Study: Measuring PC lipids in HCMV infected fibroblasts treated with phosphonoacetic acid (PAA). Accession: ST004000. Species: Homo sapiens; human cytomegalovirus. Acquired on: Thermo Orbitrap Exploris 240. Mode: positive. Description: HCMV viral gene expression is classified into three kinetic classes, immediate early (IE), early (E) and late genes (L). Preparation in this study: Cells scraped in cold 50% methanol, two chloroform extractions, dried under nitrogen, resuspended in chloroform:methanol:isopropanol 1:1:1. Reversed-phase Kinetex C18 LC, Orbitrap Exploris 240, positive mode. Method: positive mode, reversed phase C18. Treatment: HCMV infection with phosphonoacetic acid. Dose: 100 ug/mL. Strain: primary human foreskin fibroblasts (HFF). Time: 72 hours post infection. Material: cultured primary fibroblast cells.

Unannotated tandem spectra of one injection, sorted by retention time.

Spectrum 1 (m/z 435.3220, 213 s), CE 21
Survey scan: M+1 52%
	(93.8844 90.1)
	(210.8791 83.4)
	(217.0768 100.0)
	(328.8161 90.0)

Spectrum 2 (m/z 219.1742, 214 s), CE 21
	(203.0852 37.0)
	(219.1743 100.0)

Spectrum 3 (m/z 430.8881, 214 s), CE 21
	(92.0436 47.8)
	(98.9842 100.0)
	(117.0842 57.0)
	(231.1290 50.9)
	(262.9697 88.9)
	(305.2865 55.6)
	(320.9220 59.7)

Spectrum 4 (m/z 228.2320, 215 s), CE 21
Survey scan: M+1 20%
	(69.8959 6.0)
	(175.0828 6.0)
	(228.2323 100.0)

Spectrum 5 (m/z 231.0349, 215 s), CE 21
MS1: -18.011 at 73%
	(77.9714 21.6)
	(134.0757 24.7)
	(217.0192 79.5)
	(231.0353 100.0)

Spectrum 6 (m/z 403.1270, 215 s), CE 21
	(51.0118 22.0)
	(276.9861 100.0)
	(375.9494 25.7)
	(403.1257 84.2)

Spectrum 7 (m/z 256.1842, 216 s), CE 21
	(88.0757 4.9)
	(194.0094 13.4)
	(256.1842 100.0)

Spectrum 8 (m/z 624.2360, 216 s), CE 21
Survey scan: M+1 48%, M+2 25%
	(66.9992 30.2)
	(97.9030 28.5)
	(213.2684 28.4)
	(221.0841 48.7)
	(225.0427 32.7)
	(248.0593 28.1)
	(272.8797 31.9)
	(295.1031 60.4)
	(303.7496 36.2)
	(339.7220 27.6)
	(360.2371 33.5)
	(624.2347 100.0)

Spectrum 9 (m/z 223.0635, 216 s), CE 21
	(114.8412 7.7)
	(149.0233 12.7)
	(207.0324 7.8)
	(223.0636 100.0)

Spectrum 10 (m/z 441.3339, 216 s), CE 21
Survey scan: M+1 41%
	(102.8981 6.4)
	(151.1340 6.9)
	(190.9695 7.2)
	(194.9942 6.2)
	(441.3337 100.0)

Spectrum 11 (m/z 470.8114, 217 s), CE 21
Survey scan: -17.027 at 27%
	(62.9966 89.0)
	(228.0426 94.9)
	(262.8809 88.0)
	(290.2545 100.0)
	(298.9478 85.3)

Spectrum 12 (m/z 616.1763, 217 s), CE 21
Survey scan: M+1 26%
	(141.9395 7.5)
	(178.0439 7.5)
	(203.0849 51.2)
	(464.5012 9.0)
	(470.0439 8.0)
	(502.6934 7.0)
	(616.1754 100.0)

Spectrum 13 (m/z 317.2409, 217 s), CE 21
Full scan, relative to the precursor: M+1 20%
	(102.1277 100.0)
	(125.0495 46.0)
	(173.0876 40.4)
	(193.2057 42.7)
	(206.7951 40.6)
	(299.1627 66.4)

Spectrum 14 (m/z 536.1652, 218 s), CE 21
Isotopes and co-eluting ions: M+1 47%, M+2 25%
	(107.8912 22.1)
	(142.9521 24.2)
	(203.0853 100.0)
	(299.0610 43.8)
	(324.7680 22.0)
	(360.4082 21.3)
	(385.3931 19.7)
	(536.1666 56.0)

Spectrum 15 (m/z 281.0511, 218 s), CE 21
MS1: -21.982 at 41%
	(102.1149 15.5)
	(203.0856 100.0)
	(209.1156 14.3)
	(281.0516 37.4)

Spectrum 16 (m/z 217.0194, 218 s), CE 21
	(61.9628 10.4)
	(94.0254 9.8)
	(155.0705 28.3)
	(173.0809 37.1)
	(187.0089 10.9)
	(199.0958 11.7)
	(199.1884 13.6)
	(201.7626 10.8)
	(203.0036 36.5)
	(217.0193 100.0)

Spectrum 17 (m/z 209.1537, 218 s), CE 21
	(47.0081 12.8)
	(49.0737 13.1)
	(76.9777 15.9)
	(99.0018 13.0)
	(149.0237 27.2)
	(160.0474 12.8)
	(171.2023 14.5)
	(202.0898 20.6)
	(203.1800 14.3)
	(209.1535 100.0)

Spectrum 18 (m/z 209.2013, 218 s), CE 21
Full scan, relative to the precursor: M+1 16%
	(71.0779 2.5)
	(149.0227 3.2)
	(209.2010 100.0)

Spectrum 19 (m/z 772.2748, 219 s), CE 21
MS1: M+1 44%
	(103.0718 29.2)
	(110.8936 27.3)
	(603.2125 33.3)
	(702.9847 32.8)
	(772.2738 100.0)

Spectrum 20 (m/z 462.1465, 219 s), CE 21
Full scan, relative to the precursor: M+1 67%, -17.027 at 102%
	(51.1577 99.6)
	(53.7701 77.4)
	(70.4688 80.6)
	(90.5927 88.2)
	(96.4132 78.6)
	(101.1918 79.0)
	(106.4400 88.1)
	(189.4329 96.8)
	(321.2939 82.9)
	(452.5278 100.0)
	(455.8815 89.3)

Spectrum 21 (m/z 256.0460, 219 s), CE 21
	(194.0093 51.8)
	(203.0851 38.5)
	(256.0459 100.0)

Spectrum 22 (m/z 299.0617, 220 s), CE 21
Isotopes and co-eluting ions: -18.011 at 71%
	(54.0727 49.8)
	(120.0766 42.1)
	(299.0611 100.0)

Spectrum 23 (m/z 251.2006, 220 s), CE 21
	(80.9478 29.3)
	(87.9248 23.1)
	(98.9843 35.9)
	(131.0858 26.6)
	(156.0845 27.1)
	(167.0973 24.1)
	(223.0755 35.3)
	(251.2005 100.0)

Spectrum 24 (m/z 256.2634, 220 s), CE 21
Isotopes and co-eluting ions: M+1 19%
	(194.0094 1.6)
	(256.2633 100.0)

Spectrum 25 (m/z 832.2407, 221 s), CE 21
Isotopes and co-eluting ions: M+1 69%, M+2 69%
	(220.7712 5.1)
	(221.0847 11.2)
	(239.0948 11.6)
	(247.0073 5.3)
	(281.0522 9.0)
	(299.0624 17.0)
	(355.0700 60.7)
	(356.0686 6.4)
	(402.7542 4.8)
	(415.0372 9.6)
	(429.0892 9.1)
	(446.5035 4.9)
	(503.1082 5.0)
	(665.8648 4.8)
	(832.2404 100.0)

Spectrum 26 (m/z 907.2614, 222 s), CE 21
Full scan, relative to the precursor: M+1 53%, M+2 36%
	(130.0556 15.5)
	(238.1244 16.5)
	(356.0729 18.1)
	(371.2328 15.1)
	(429.0886 29.2)
	(797.1953 17.1)
	(832.3295 17.5)
	(907.2565 100.0)

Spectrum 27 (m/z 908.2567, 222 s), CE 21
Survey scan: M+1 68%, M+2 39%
	(109.0302 11.9)
	(203.0851 100.0)
	(265.8164 12.2)
	(278.7566 12.9)
	(355.0704 16.5)
	(430.0874 16.9)
	(908.2576 58.4)

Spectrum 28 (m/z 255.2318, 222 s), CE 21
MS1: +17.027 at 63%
	(158.8047 13.3)
	(176.0151 16.0)
	(194.0096 49.0)
	(203.0852 100.0)
	(238.0380 15.3)
	(248.2571 15.3)
	(255.2323 27.7)

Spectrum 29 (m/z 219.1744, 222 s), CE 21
	(72.0643 4.3)
	(86.9335 3.9)
	(163.0764 3.8)
	(175.7824 4.3)
	(202.0774 33.9)
	(203.0839 5.9)
	(219.1743 100.0)

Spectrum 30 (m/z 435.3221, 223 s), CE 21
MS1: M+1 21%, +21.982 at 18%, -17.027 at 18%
	(128.8663 47.8)
	(139.8401 53.8)
	(203.0851 100.0)
	(322.9163 77.2)
